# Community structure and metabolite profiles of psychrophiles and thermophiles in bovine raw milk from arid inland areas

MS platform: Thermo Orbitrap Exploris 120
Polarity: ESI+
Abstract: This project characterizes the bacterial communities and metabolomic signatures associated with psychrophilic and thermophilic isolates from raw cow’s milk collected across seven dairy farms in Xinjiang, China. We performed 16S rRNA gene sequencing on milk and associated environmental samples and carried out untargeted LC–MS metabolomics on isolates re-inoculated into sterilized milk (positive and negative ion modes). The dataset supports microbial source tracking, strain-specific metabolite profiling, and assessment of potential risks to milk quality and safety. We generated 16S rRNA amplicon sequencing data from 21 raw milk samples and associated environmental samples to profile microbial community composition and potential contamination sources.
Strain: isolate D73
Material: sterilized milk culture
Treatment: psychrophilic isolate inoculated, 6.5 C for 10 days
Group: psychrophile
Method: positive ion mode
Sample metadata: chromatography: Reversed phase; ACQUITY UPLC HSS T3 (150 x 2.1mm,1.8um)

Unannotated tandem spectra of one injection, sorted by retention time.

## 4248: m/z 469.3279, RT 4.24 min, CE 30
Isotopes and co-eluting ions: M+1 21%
ProductMz & relative abundance \\
86.060 & 0.106 \\
102.092 & 1.000 \\
123.117 & 0.307 \\
403.130 & 0.097 \\
469.328 & 0.391 \\

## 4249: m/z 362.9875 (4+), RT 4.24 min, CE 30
ProductMz & relative abundance \\
202.107 & 1.000 \\
324.406 & 0.497 \\
704.562 & 0.507 \\

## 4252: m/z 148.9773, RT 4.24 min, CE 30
ProductMz & relative abundance \\
54.934 & 0.143 \\
94.872 & 0.173 \\
121.029 & 1.000 \\
121.039 & 0.228 \\
126.972 & 0.375 \\

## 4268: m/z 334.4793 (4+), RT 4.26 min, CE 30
ProductMz & relative abundance \\
143.094 & 0.476 \\
202.108 & 1.000 \\
213.293 & 0.232 \\
490.942 & 0.255 \\

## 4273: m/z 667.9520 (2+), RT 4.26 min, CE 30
ProductMz & relative abundance \\
151.632 & 1.000 \\
176.271 & 0.773 \\
199.171 & 0.706 \\
385.265 & 0.934 \\
505.838 & 0.797 \\
517.354 & 0.952 \\
667.955 & 0.873 \\

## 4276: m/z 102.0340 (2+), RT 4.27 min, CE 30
ProductMz & relative abundance \\
56.965 & 0.271 \\
58.505 & 0.048 \\
59.061 & 0.142 \\
60.045 & 0.049 \\
61.007 & 0.033 \\
67.510 & 0.145 \\
70.013 & 0.284 \\
76.515 & 0.031 \\
79.018 & 1.000 \\
79.520 & 0.033 \\
81.521 & 0.182 \\
85.029 & 0.053 \\
88.023 & 0.236 \\
90.526 & 0.557 \\
91.028 & 0.039 \\
99.034 & 0.040 \\
99.531 & 0.087 \\
102.034 & 0.325 \\
110.542 & 0.049 \\
111.039 & 0.051 \\
122.547 & 0.033 \\

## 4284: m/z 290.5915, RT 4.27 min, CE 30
ProductMz & relative abundance \\
202.109 & 1.000 \\

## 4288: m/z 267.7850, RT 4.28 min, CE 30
ProductMz & relative abundance \\
148.349 & 0.869 \\
161.925 & 0.798 \\
202.108 & 1.000 \\

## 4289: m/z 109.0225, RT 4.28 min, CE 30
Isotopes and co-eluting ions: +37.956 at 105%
ProductMz & relative abundance \\
42.034 & 0.181 \\
77.001 & 0.032 \\
77.999 & 0.339 \\
86.007 & 0.097 \\
87.004 & 1.000 \\
96.010 & 0.047 \\

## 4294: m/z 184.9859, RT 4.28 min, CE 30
ProductMz & relative abundance \\
42.551 & 0.215 \\
52.430 & 0.201 \\
99.970 & 0.230 \\
112.757 & 0.227 \\
116.972 & 0.247 \\
117.980 & 1.000 \\

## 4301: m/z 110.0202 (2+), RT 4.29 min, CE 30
ProductMz & relative abundance \\
68.993 & 0.038 \\
77.999 & 0.450 \\
86.007 & 0.037 \\
87.004 & 1.000 \\
87.505 & 0.055 \\
88.004 & 0.084 \\
89.507 & 0.538 \\
90.008 & 0.040 \\
98.014 & 0.030 \\
98.512 & 0.536 \\
99.014 & 0.048 \\
99.512 & 0.086 \\
110.020 & 0.442 \\
113.964 & 0.255 \\
118.528 & 0.048 \\
131.974 & 0.154 \\
154.990 & 0.087 \\

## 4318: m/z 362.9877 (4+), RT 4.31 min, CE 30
ProductMz & relative abundance \\
193.139 & 0.780 \\
202.107 & 1.000 \\
238.758 & 0.495 \\
284.686 & 0.774 \\
645.159 & 0.560 \\

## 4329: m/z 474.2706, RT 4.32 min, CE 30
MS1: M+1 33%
ProductMz & relative abundance \\
106.616 & 0.325 \\
177.905 & 0.351 \\
260.151 & 1.000 \\
286.164 & 0.364 \\
410.634 & 0.357 \\

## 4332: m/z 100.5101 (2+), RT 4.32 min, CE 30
ProductMz & relative abundance \\
59.060 & 1.000 \\
59.954 & 0.068 \\
60.045 & 0.196 \\
64.605 & 0.076 \\
65.224 & 0.069 \\
67.510 & 0.104 \\
70.703 & 0.075 \\
72.331 & 0.080 \\
73.002 & 0.071 \\
75.314 & 0.074 \\
79.018 & 0.199 \\
83.200 & 0.083 \\
85.671 & 0.074 \\
88.023 & 0.071 \\
90.526 & 0.088 \\

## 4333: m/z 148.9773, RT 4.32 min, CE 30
ProductMz & relative abundance \\
108.044 & 0.203 \\
116.904 & 0.153 \\
121.029 & 1.000 \\
121.038 & 0.223 \\
126.972 & 0.322 \\

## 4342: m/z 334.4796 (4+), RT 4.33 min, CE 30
ProductMz & relative abundance \\
139.999 & 0.504 \\
146.325 & 0.579 \\
193.139 & 0.638 \\
202.107 & 1.000 \\
219.728 & 0.527 \\
230.518 & 0.540 \\
245.148 & 0.603 \\
288.030 & 0.896 \\
719.821 & 0.603 \\

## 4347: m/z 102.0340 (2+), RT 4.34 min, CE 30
ProductMz & relative abundance \\
56.965 & 0.217 \\
58.505 & 0.085 \\
59.060 & 0.112 \\
60.045 & 0.042 \\
67.510 & 0.122 \\
70.013 & 0.397 \\
76.515 & 0.040 \\
79.018 & 1.000 \\
79.520 & 0.046 \\
81.521 & 0.106 \\
85.029 & 0.063 \\
88.023 & 0.243 \\
90.526 & 0.214 \\
99.532 & 0.045 \\

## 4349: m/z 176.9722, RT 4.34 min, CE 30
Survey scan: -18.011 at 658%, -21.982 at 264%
ProductMz & relative abundance \\
42.031 & 0.921 \\
51.991 & 0.945 \\
74.558 & 0.819 \\
83.324 & 1.000 \\
112.611 & 0.853 \\
149.190 & 0.841 \\

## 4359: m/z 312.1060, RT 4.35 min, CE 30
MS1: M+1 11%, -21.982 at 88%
ProductMz & relative abundance \\
67.998 & 0.301 \\
141.141 & 0.279 \\
312.106 & 1.000 \\

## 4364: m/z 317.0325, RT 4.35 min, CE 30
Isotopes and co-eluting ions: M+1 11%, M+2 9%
ProductMz & relative abundance \\
58.009 & 0.349 \\
93.982 & 0.337 \\
179.000 & 0.408 \\
245.050 & 0.571 \\
273.044 & 1.000 \\
317.032 & 0.495 \\

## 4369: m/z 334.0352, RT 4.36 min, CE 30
ProductMz & relative abundance \\
81.070 & 0.517 \\
82.979 & 0.349 \\
84.076 & 0.375 \\
102.092 & 0.842 \\
123.118 & 0.754 \\
202.108 & 1.000 \\
288.030 & 0.745 \\

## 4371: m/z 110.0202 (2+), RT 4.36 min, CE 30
ProductMz & relative abundance \\
68.993 & 0.033 \\
77.999 & 0.429 \\
86.007 & 0.040 \\
87.004 & 1.000 \\
87.505 & 0.057 \\
88.004 & 0.071 \\
89.507 & 0.511 \\
90.008 & 0.036 \\
98.512 & 0.561 \\
99.014 & 0.041 \\
99.512 & 0.078 \\
110.020 & 0.438 \\
113.964 & 0.244 \\
118.528 & 0.041 \\
131.974 & 0.155 \\
154.991 & 0.088 \\

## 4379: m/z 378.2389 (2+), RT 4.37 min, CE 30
ProductMz & relative abundance \\
92.911 & 0.232 \\
105.191 & 0.197 \\
123.117 & 0.856 \\
143.094 & 0.751 \\
145.050 & 0.240 \\
184.635 & 0.231 \\
202.107 & 0.863 \\
216.123 & 0.945 \\
258.171 & 1.000 \\
271.178 & 0.471 \\
459.277 & 0.246 \\

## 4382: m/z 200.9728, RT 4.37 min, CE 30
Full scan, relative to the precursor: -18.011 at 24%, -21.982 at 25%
ProductMz & relative abundance \\
114.972 & 1.000 \\

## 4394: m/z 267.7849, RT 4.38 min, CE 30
ProductMz & relative abundance \\
152.051 & 0.759 \\
170.569 & 0.740 \\
202.108 & 1.000 \\

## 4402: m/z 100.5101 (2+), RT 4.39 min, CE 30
ProductMz & relative abundance \\
53.094 & 0.078 \\
59.060 & 1.000 \\
60.045 & 0.141 \\
64.869 & 0.066 \\
67.510 & 0.089 \\
79.018 & 0.216 \\

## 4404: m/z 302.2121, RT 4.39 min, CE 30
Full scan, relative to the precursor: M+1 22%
ProductMz & relative abundance \\
240.964 & 0.056 \\
259.730 & 0.045 \\
263.981 & 0.110 \\
292.024 & 0.046 \\
302.212 & 1.000 \\

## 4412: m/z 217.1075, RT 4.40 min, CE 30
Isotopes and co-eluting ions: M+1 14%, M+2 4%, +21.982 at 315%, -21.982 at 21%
ProductMz & relative abundance \\
83.049 & 0.135 \\
89.059 & 0.126 \\
101.060 & 0.167 \\
111.044 & 0.649 \\
155.070 & 1.000 \\
173.081 & 0.532 \\
198.186 & 0.194 \\
217.106 & 0.581 \\

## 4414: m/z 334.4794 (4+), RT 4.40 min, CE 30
ProductMz & relative abundance \\
193.137 & 1.000 \\
202.107 & 0.957 \\
205.876 & 0.680 \\
818.133 & 0.784 \\
1261.104 & 0.971 \\
1301.684 & 0.953 \\

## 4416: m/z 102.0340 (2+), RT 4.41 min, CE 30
ProductMz & relative abundance \\
56.965 & 0.265 \\
58.505 & 0.041 \\
59.060 & 0.150 \\
60.045 & 0.053 \\
61.007 & 0.032 \\
67.510 & 0.132 \\
70.013 & 0.255 \\
76.515 & 0.038 \\
79.018 & 1.000 \\
79.520 & 0.045 \\
81.521 & 0.213 \\
85.028 & 0.064 \\
88.023 & 0.224 \\
90.526 & 0.615 \\
91.028 & 0.034 \\
99.034 & 0.037 \\
99.531 & 0.102 \\
102.034 & 0.388 \\
110.542 & 0.058 \\
111.039 & 0.067 \\
122.547 & 0.044 \\
